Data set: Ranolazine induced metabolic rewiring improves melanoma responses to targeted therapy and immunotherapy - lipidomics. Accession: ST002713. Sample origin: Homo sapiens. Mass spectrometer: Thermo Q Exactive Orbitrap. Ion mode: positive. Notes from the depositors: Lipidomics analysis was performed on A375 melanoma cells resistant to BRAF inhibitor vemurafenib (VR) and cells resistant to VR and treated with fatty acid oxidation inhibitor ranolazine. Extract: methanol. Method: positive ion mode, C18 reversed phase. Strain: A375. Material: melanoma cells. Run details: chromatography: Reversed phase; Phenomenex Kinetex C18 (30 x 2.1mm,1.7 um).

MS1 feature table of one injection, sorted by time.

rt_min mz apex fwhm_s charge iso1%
2.62 760.587 4.8e4 8 - -
2.65 655.565 3.6e5 6 1 47
2.65 865.580 3.4e5 8 1 60
2.65 505.400 2.9e5 9 1 37
2.65 932.621 2.6e5 9 - -
2.65 750.569 2.1e5 8 - -
2.65 897.670 2.1e5 5 - -
2.65 688.492 1.2e5 10 - -
2.65 665.620 9.7e4 9 - -
2.65 427.378 9.5e4 14 - -
2.67 737.501 3.7e5 6 - -
2.67 873.669 3.2e5 6 1 50
2.67 888.622 2.4e5 5 - -
2.67 826.606 2.0e5 8 - -
2.67 887.685 1.8e5 13 1 47
2.67 688.527 8.6e4 8 - -
2.67 307.191 7.0e4 9 - -
2.69 816.573 3.5e5 5 - -
2.69 1466.909 3.0e5 4 1 70
2.69 861.668 2.4e5 10 1 50
2.69 914.637 2.2e5 5 - -
2.69 912.687 7.2e4 8 - -
2.71 462.146 3.3e5 10 1 36
2.71 736.563 3.2e5 5 - -
2.71 445.120 2.9e5 10 1 42
2.71 714.507 2.9e5 8 1 52
2.71 828.548 2.6e5 6 1 55
2.71 1237.813 2.4e5 5 1 92
2.71 923.685 2.2e5 9 1 65
2.71 1450.083 2.1e5 6 1 87
2.71 835.653 1.8e5 10 1 61
2.71 649.400 1.6e5 11 - -
2.71 1486.076 1.3e5 5 - -
2.71 707.592 1.2e5 9 - -
2.71 325.201 9.4e4 57 - -
2.71 197.117 9.3e4 78 - -
2.71 253.180 8.5e4 19 - -
2.71 169.122 6.8e4 61 - -
2.73 369.351 3.7e5 5 - -
2.73 913.700 2.8e5 8 - -
2.73 878.637 2.5e5 5 - -
2.73 679.449 2.4e5 6 - -
2.73 183.136 1.7e5 6 - -
2.73 937.699 1.3e5 9 - -
2.73 1496.075 1.0e5 8 - -
2.73 223.097 9.6e4 121 - -
2.73 223.133 7.6e4 57 - -
2.73 253.144 7.6e4 82 - -
2.73 269.175 7.5e4 56 - -
2.75 752.523 3.9e5 6 1 54
2.75 796.527 1.7e5 8 - -
2.75 682.561 1.5e5 11 - -
2.75 1498.083 8.2e4 8 1 111
2.77 939.714 3.0e5 5 - -
2.77 844.606 2.8e5 5 1 66
2.77 575.502 2.1e5 10 - -
2.79 854.636 2.9e5 8 - -
2.79 1468.923 2.0e5 9 1 63
2.79 714.212 1.3e5 5 - -
2.79 229.143 9.0e4 6 - -
2.81 736.528 3.0e5 8 1 38
2.81 1441.099 2.2e5 9 - -
2.81 1267.847 1.6e5 14 - -
2.81 601.518 1.6e5 8 - -
2.81 1474.076 1.5e5 11 - -
2.81 183.640 1.4e5 8 - -
2.81 1485.948 9.3e4 6 - -
2.81 139.112 7.3e4 81 - -
2.83 190.144 3.7e5 10 - -
2.83 1458.086 3.1e5 4 - -
2.83 675.515 2.6e5 4 - -
2.83 761.166 2.3e5 8 - -
2.83 190.395 1.8e5 6 - -
2.83 746.512 1.8e5 10 - -
2.83 1483.085 1.7e5 8 - -
2.85 848.619 3.4e5 11 1 48
2.85 783.636 2.7e5 9 - -
2.85 910.631 1.1e5 6 - -
2.85 371.101 8.9e4 12 - -
2.88 846.619 3.8e5 4 - -
2.88 745.623 3.3e5 5 - -
2.88 772.525 2.5e5 11 - -
2.88 609.525 2.1e5 10 - -
2.88 710.593 1.8e5 9 - -
2.88 941.727 1.7e5 11 - -
2.88 856.655 1.7e5 11 - -
2.88 824.557 1.6e5 7 - -
2.88 548.540 1.0e5 6 - -
2.90 927.713 2.0e5 12 1 52
2.90 912.646 1.8e5 9 - -
2.90 872.640 1.7e5 10 - -
2.90 920.685 1.5e5 9 1 57
2.92 858.666 2.7e5 10 - -
2.92 859.670 2.5e5 6 - -
2.92 714.543 2.1e5 12 - -
2.92 653.550 1.9e5 9 - -
2.92 816.553 1.1e5 9 - -
2.94 888.647 3.2e5 10 1 61
2.94 1337.864 2.5e5 7 1 67
2.94 918.687 2.5e5 10 - -
2.94 364.261 2.0e5 11 - -
2.94 1487.118 2.0e5 10 - -
2.94 591.536 1.6e5 7 - -
2.96 893.728 2.9e5 7 1 38
2.96 919.745 2.9e5 10 - -
2.96 800.555 2.3e5 7 - -
2.96 915.665 2.1e5 6 - -
2.96 802.574 1.9e5 11 - -
2.96 1470.082 1.9e5 10 1 89
2.96 580.603 1.0e5 5 - -
2.98 611.185 3.5e5 6 1 46
2.98 735.608 3.4e5 9 - -
2.98 624.641 2.7e5 5 - -
2.98 1175.816 2.4e5 5 - -
2.98 922.698 2.0e5 6 - -
2.98 818.570 1.9e5 10 - -
2.98 361.274 1.9e5 10 - -
2.98 608.526 1.8e5 5 - -
2.98 185.077 1.0e5 23 - -
3.00 834.661 3.6e5 10 - -
3.00 782.648 3.6e5 6 - -
3.00 756.634 1.9e5 6 - -
3.00 878.666 1.5e5 7 - -
3.00 559.515 1.2e5 6 - -
3.02 825.687 3.9e5 4 - -
3.02 1339.881 2.3e5 8 - -
3.02 366.140 1.9e5 11 - -
3.02 790.572 1.9e5 8 - -
3.02 285.243 1.3e5 9 - -
3.04 684.557 3.1e5 5 - -
3.04 928.707 2.8e5 6 - -
3.04 798.633 2.2e5 9 - -
3.04 854.668 1.8e5 10 - -
3.04 475.302 9.9e4 9 - -
3.04 449.338 8.0e4 9 - -
3.06 684.204 3.3e5 5 - -
3.06 756.589 2.8e5 9 1 50
3.06 848.651 2.3e5 8 - -
3.06 1177.825 1.9e5 9 - -
3.06 194.118 8.0e4 14 - -
3.08 850.668 3.9e5 9 - -
3.08 598.541 3.7e5 5 - -
3.08 986.750 3.7e5 5 - -
3.08 686.572 3.6e5 9 1 53
3.08 666.688 3.1e5 5 - -
3.08 282.279 1.8e5 14 - -
3.08 479.297 8.6e4 9 - -
3.08 417.260 8.3e4 6 - -
3.10 624.236 1.6e5 29 - -
3.10 461.287 1.0e5 20 - -
3.10 737.502 9.6e4 6 - -
3.10 147.157 8.9e4 29 - -
3.13 264.268 3.9e5 16 - -
3.13 894.695 3.1e5 8 1 52
3.13 996.731 3.0e5 9 - -
3.13 311.258 1.9e5 15 - -
3.15 645.545 3.8e5 6 1 47
3.15 837.681 2.5e5 8 - -
3.15 759.609 2.3e5 9 - -
3.15 876.684 2.2e5 5 - -
3.15 600.557 2.1e5 6 - -
3.15 361.274 2.0e5 10 - -
3.15 337.274 1.5e5 19 - -
3.17 988.764 2.9e5 8 - -
3.17 834.637 2.0e5 4 - -
3.17 1467.007 1.9e5 5 1 102
3.17 283.263 8.0e4 22 - -
3.17 255.232 7.4e4 31 - -
3.19 1416.991 3.8e5 6 - -
3.19 1425.979 3.0e5 6 1 100
3.19 547.473 2.2e5 9 - -
3.19 896.711 2.1e5 5 - -
3.19 1002.779 1.4e5 9 - -
3.19 920.710 1.4e5 6 - -
3.21 826.713 3.6e5 5 - -
3.21 760.618 2.1e5 6 - -
3.21 1392.995 1.8e5 9 1 89
3.21 587.506 1.2e5 6 - -
3.23 1454.008 3.5e5 9 1 106
3.23 830.703 2.3e5 11 - -
3.23 666.603 2.0e5 5 - -
3.23 843.729 1.6e5 8 - -
3.23 209.154 8.9e4 23 - -
3.25 872.710 3.5e5 9 1 51
3.25 1377.981 3.3e5 4 1 85
3.25 523.473 2.2e5 8 - -
3.25 846.695 1.8e5 5 - -
3.25 625.520 9.9e4 8 - -
3.25 128.107 6.5e4 16 - -
3.27 589.520 3.3e5 8 1 45
3.27 662.645 2.7e5 5 - -
3.27 1391.997 1.6e5 5 - -
3.30 676.661 3.3e5 4 - -
3.30 285.170 9.4e4 22 - -
3.30 181.086 8.9e4 18 - -
3.30 311.295 8.9e4 19 - -
3.30 434.239 8.8e4 13 - -
3.30 706.746 7.8e4 5 - -
3.30 161.096 7.1e4 17 - -
3.30 155.070 6.6e4 16 - -
3.30 205.123 6.5e4 14 - -
3.30 436.255 6.0e4 13 - -
3.32 1437.052 3.9e5 6 1 84
3.32 664.660 2.3e5 5 - -
3.32 1463.068 1.7e5 9 1 104
3.32 646.650 1.2e5 5 - -
3.34 269.227 1.6e5 9 - -
3.34 223.170 5.8e4 10 - -
3.36 670.635 4.0e5 4 1 49
3.36 635.598 3.9e5 5 1 47
3.36 678.677 1.1e5 5 - -
3.36 269.175 8.6e4 26 - -
3.36 186.113 5.1e4 8 - -
3.38 636.665 1.1e5 7 - -
3.38 748.792 5.4e4 5 - -
3.38 462.270 5.0e4 8 - -
3.38 350.218 4.9e4 7 - -
3.38 293.175 4.8e4 7 - -
3.38 243.159 4.0e4 7 - -
3.40 201.112 7.1e4 17 - -
3.40 295.154 4.9e4 7 - -
3.40 343.176 4.8e4 9 - -
3.40 247.051 4.5e4 8 - -
3.43 262.165 4.9e4 7 - -
3.45 940.740 2.4e5 5 1 60
3.45 840.707 2.2e5 5 - -
3.45 890.724 1.7e5 5 - -
3.45 278.160 6.7e4 14 - -
3.45 171.065 4.9e4 7 - -
3.47 966.755 4.0e5 6 1 68
3.47 817.711 1.6e5 6 - -
3.47 1016.770 1.4e5 6 - -
3.47 395.226 1.2e5 26 - -
3.49 863.691 3.8e5 5 1 65
3.49 1044.801 2.5e5 5 - -
3.49 197.081 1.7e5 5 - -
3.49 854.724 1.4e5 5 - -
3.49 185.117 9.5e4 28 - -
3.49 297.170 8.4e4 28 - -
3.51 956.769 3.8e5 7 1 83
3.51 982.785 3.3e5 6 1 84
3.51 213.112 1.0e5 24 - -
3.51 277.285 1.0e5 18 - -
3.51 229.144 8.9e4 23 - -
3.51 223.133 8.9e4 29 - -
3.51 243.123 8.3e4 21 - -
3.53 782.722 3.7e5 6 - -
3.53 547.472 2.4e5 6 - -
3.53 623.503 2.3e5 6 - -
3.53 521.457 1.5e5 6 - -
3.55 523.472 3.0e5 10 - -
3.55 1039.843 2.5e5 6 - -
3.55 181.122 2.1e5 110 - -
3.55 196.133 1.9e5 105 - -
3.55 478.389 1.6e5 29 - -
3.55 649.519 1.5e5 5 - -
3.55 362.218 1.5e5 116 - -
3.55 476.322 1.3e5 19 - -
3.57 563.503 3.4e5 7 - -
3.57 625.519 3.4e5 9 1 52
3.57 599.504 3.2e5 9 - -
3.57 203.179 3.0e5 11 - -
3.57 955.768 2.8e5 6 - -
3.57 651.534 2.8e5 7 - -
3.57 221.222 2.5e5 20 - -
3.57 139.075 2.5e5 108 - -
3.57 189.164 2.5e5 11 - -
3.57 1041.857 2.4e5 5 - -
3.57 195.138 1.7e5 116 - -
3.57 388.269 1.4e5 16 - -
3.57 239.225 1.4e5 10 - -
3.57 136.112 1.4e5 7 - -
3.57 135.084 1.2e5 102 - -
3.57 295.191 1.0e5 94 - -
3.57 418.244 1.0e5 97 - -
3.59 225.209 3.6e5 12 - -
3.59 589.519 3.4e5 6 - -
3.59 653.551 2.9e5 5 - -
3.59 137.096 2.6e5 102 - -
3.59 149.132 2.4e5 12 - -
3.59 229.195 2.4e5 10 - -
3.59 201.164 2.2e5 11 - -
3.59 1043.876 2.2e5 7 1 68
3.59 171.102 2.1e5 112 - -
3.59 267.159 2.1e5 114 - -
3.59 219.211 1.9e5 10 - -
3.59 446.311 1.8e5 15 - -
3.59 195.102 1.5e5 112 - -
3.59 778.588 1.5e5 6 - -
3.59 460.327 1.4e5 16 - -
3.59 325.201 1.4e5 109 - -
3.59 255.159 1.4e5 107 - -
3.59 145.101 1.3e5 15 - -
3.59 520.348 1.3e5 14 - -
3.59 402.285 1.3e5 18 - -
3.59 518.333 1.3e5 11 - -
3.59 546.365 1.1e5 18 - -
3.59 205.195 1.1e5 11 - -
3.59 175.112 1.0e5 101 - -
3.62 627.535 3.5e5 9 - -
3.62 882.793 3.2e5 5 - -
3.62 198.149 2.4e5 99 - -
3.62 921.864 2.4e5 7 - -
3.62 931.763 2.2e5 10 - -
3.62 432.295 2.0e5 14 - -
3.62 490.337 1.9e5 12 - -
3.62 378.212 1.8e5 116 - -
3.62 998.903 1.7e5 7 - -
3.62 502.337 1.7e5 15 - -
3.62 474.306 1.6e5 14 - -
3.62 488.322 1.6e5 14 - -
3.62 141.091 1.5e5 118 - -
3.62 516.353 1.3e5 16 - -
3.62 458.311 1.3e5 15 - -
3.62 472.327 1.3e5 18 - -
3.62 374.254 1.2e5 13 - -
3.62 474.343 1.2e5 16 - -
3.62 253.144 1.2e5 103 - -
3.62 448.291 1.1e5 22 - -
3.62 271.154 1.1e5 103 - -
3.62 281.175 9.2e4 92 - -
3.64 169.086 4.0e5 113 - -
3.64 287.273 3.8e5 11 - -
3.64 175.148 3.7e5 12 - -
3.64 1019.878 3.5e5 9 1 77
3.64 706.649 3.5e5 4 - -
3.64 369.327 3.5e5 11 - -
3.64 211.193 3.5e5 11 - -
3.64 591.535 3.4e5 6 - -
3.64 259.242 3.4e5 11 - -
3.64 215.179 3.0e5 10 - -
3.64 233.226 2.7e5 10 - -
3.64 247.242 2.4e5 11 - -
3.64 211.133 2.4e5 110 - -
3.64 273.257 2.3e5 10 - -
3.64 197.201 2.3e5 97 - -
3.64 135.117 2.0e5 12 - -
3.64 383.367 1.9e5 9 - -
3.64 460.291 1.7e5 12 - -
3.64 159.117 1.6e5 16 - -
3.64 313.288 1.6e5 10 - -
3.64 629.550 1.6e5 5 - -
3.64 131.163 1.5e5 107 - -
3.64 163.148 1.4e5 10 - -
3.64 151.112 1.3e5 96 - -
3.64 245.226 1.2e5 9 - -
3.64 139.112 1.2e5 107 - -
3.64 241.144 1.2e5 97 - -
3.64 376.233 1.1e5 103 - -
3.64 444.296 1.1e5 11 - -
3.64 187.148 1.1e5 10 - -
3.64 430.280 1.1e5 11 - -
3.64 343.296 1.0e5 18 - -
3.66 183.186 2.9e5 96 - -
3.66 334.186 2.7e5 102 - -
3.66 169.170 2.6e5 96 - -
3.66 1021.895 2.5e5 7 1 94
3.66 563.540 2.1e5 5 - -
3.66 318.191 2.0e5 106 - -
3.66 197.117 1.8e5 113 - -
3.66 462.306 1.8e5 16 - -
3.66 504.353 1.6e5 15 - -
3.66 193.123 1.6e5 110 - -
3.66 341.196 1.6e5 112 - -
3.66 133.101 1.4e5 15 - -
3.66 301.165 1.3e5 96 - -
3.66 532.348 1.3e5 14 - -
3.66 311.186 1.2e5 109 - -
3.66 163.112 1.2e5 68 - -
3.66 448.255 1.1e5 79 - -
3.66 416.300 1.1e5 11 - -
3.68 836.807 3.4e5 4 - -
3.68 862.822 2.8e5 4 - -
3.68 141.139 2.8e5 97 - -
3.68 153.091 2.7e5 112 - -
3.68 155.107 1.9e5 114 - -
3.68 157.086 1.7e5 101 - -
3.68 348.202 1.5e5 101 - -
3.68 392.228 1.5e5 99 - -
3.68 285.170 1.3e5 68 - -
3.68 269.175 1.2e5 71 - -
3.68 135.081 1.2e5 97 - -
3.68 269.139 9.7e4 70 - -
3.70 239.128 1.2e5 118 - -
3.70 177.128 1.1e5 106 - -
3.72 179.107 2.3e5 112 - -
3.72 227.128 1.9e5 110 - -
3.72 251.164 1.8e5 112 - -
3.72 151.076 8.9e4 68 - -
3.74 777.730 2.5e5 5 - -
3.74 336.202 1.9e5 107 - -
3.74 215.128 1.4e5 103 - -
3.74 283.154 1.4e5 105 - -
3.74 213.112 1.2e5 71 - -
3.74 237.149 1.1e5 68 - -
3.74 374.218 9.9e4 65 - -
3.74 229.144 9.4e4 69 - -
3.74 320.207 7.0e4 66 - -
3.74 410.239 6.7e4 64 - -
3.76 239.164 6.7e4 68 - -
